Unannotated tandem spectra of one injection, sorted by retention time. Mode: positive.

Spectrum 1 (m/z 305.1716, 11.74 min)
106.081 19
147.069 22
166.873 19
175.063 100
176.062 44
190.078 22
210.126 19
244.112 19
247.163 18
290.207 20

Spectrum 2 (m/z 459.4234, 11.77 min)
88.016 72
162.935 74
165.051 76
169.040 74
389.248 100
393.202 74
401.312 93
457.291 80
457.308 72
459.418 89

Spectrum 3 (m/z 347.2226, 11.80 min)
111.081 67
133.084 100
191.074 73
261.108 87
261.193 89
273.167 71
289.155 79
291.175 86
302.200 65
315.200 71

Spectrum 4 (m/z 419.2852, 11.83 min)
119.089 41
163.113 45
209.083 43
212.136 42
331.229 43
333.195 57
401.286 46
417.252 100
417.298 61
417.369 59

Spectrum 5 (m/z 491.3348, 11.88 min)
123.045 43
352.182 39
392.330 38
432.278 35
471.302 37
488.366 41
489.252 67
489.309 100
489.399 45
489.822 42

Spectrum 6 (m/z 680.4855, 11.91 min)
129.980 75
270.978 87
285.137 84
446.888 71
551.318 75
588.054 70
607.381 100
615.496 94
677.418 96
677.451 94

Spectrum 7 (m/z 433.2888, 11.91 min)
90.976 31
158.967 60
283.141 27
288.167 24
305.105 24
363.187 24
389.299 26
431.261 54
431.341 49
433.287 100

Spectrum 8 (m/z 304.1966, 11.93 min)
139.111 41
146.054 51
149.096 37
175.064 100
189.072 40
192.103 40
198.071 51
205.184 40
270.185 43
286.177 39

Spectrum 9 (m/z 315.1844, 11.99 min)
102.137 43
104.013 39
121.915 34
175.063 88
186.145 40
188.070 100
200.079 32
214.126 34
247.088 35
260.194 39

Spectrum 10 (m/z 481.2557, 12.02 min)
152.155 29
168.143 29
179.184 29
187.026 28
187.102 32
267.148 32
293.155 32
478.345 41
479.288 56
481.260 100

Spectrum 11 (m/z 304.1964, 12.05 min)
104.045 18
165.055 18
175.062 100
178.056 19
187.064 17
188.066 31
191.064 16
202.091 17
285.208 16
302.178 24

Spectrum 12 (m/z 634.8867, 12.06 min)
215.129 16
226.952 93
294.936 15
362.924 100
363.930 16
430.913 59
551.320 16
631.533 17
633.327 20
633.384 16

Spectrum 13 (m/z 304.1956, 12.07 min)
55.060 19
109.070 15
123.045 15
147.067 16
148.080 17
175.063 100
176.067 15
188.070 20
202.090 16
304.195 18

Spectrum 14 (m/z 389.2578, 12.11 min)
109.103 14
144.046 11
206.807 11
260.071 11
273.160 12
319.182 13
326.306 13
387.241 52
387.287 17
389.252 100

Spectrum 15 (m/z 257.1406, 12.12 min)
146.057 13
147.066 32
158.201 15
171.103 16
175.061 100
178.992 21
186.053 14
188.075 17
188.988 12
200.076 20

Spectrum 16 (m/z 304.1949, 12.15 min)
84.901 23
158.065 24
167.795 29
175.002 23
175.061 100
176.066 29
177.067 20
202.086 22
230.120 26
272.175 21

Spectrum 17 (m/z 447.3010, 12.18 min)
153.055 29
158.963 48
307.178 45
314.765 34
331.297 35
361.824 30
387.259 37
445.280 100
445.326 76
445.367 48

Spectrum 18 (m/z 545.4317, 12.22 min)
137.058 44
138.088 45
251.126 63
258.156 45
375.257 48
401.194 42
543.417 94
543.451 92
543.464 80
543.513 100

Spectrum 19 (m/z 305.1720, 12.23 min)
106.968 14
121.064 18
142.158 17
144.965 17
147.074 20
149.024 18
174.063 16
175.064 100
202.092 36
305.170 19

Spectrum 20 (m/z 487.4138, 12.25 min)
122.098 71
158.969 78
235.130 54
259.170 43
288.196 73
303.133 45
331.296 51
333.270 46
482.112 44
485.227 100

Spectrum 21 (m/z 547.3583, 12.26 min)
144.072 18
234.238 23
433.360 18
477.204 21
481.258 25
492.259 18
544.440 30
545.384 38
545.417 39
545.450 100

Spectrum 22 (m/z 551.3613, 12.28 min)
268.297 67
277.185 60
413.124 60
449.755 59
464.512 69
548.343 74
548.475 56
548.860 81
549.354 72
549.360 100

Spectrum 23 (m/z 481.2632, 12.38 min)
123.042 52
193.085 77
237.111 60
255.118 65
293.147 56
309.127 73
411.283 73
417.213 67
479.290 60
481.258 100

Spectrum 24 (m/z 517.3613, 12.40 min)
245.782 18
251.077 17
282.158 17
291.189 17
405.299 25
447.299 24
457.402 17
515.362 51
515.438 100
515.493 31

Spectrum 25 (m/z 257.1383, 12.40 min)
105.069 17
121.100 16
131.083 18
147.071 16
149.131 21
175.062 100
186.058 35
188.072 26
200.108 18
202.092 18

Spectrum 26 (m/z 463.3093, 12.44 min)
121.101 15
173.017 15
281.175 16
373.254 19
444.377 15
461.277 18
461.334 20
461.342 18
461.361 44
463.303 100

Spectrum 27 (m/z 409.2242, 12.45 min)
123.081 57
140.042 57
197.120 57
227.084 60
280.145 62
293.130 58
295.183 57
303.196 57
349.233 58
407.234 100

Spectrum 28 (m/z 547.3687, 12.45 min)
135.003 62
190.106 48
263.123 68
277.138 61
479.289 58
544.437 55
544.501 57
545.279 59
545.403 60
545.467 100

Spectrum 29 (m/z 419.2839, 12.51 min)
123.042 46
139.097 47
331.193 46
357.216 48
403.086 51
417.203 87
417.240 76
417.292 100
417.337 57
417.375 49

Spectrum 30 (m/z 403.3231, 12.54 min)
109.061 53
135.001 61
162.877 48
182.888 42
307.150 50
343.225 51
345.114 52
347.256 53
401.259 100
401.292 79

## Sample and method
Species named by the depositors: Bacteria
MS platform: maXis
Material: bacterial culture
Medium: ISP2
Method: maXis LC-MS/MS
Health: cystic fibrosis
Data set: CF sputum bacterial isolates
Tags: Cystic Fibrosis isolates
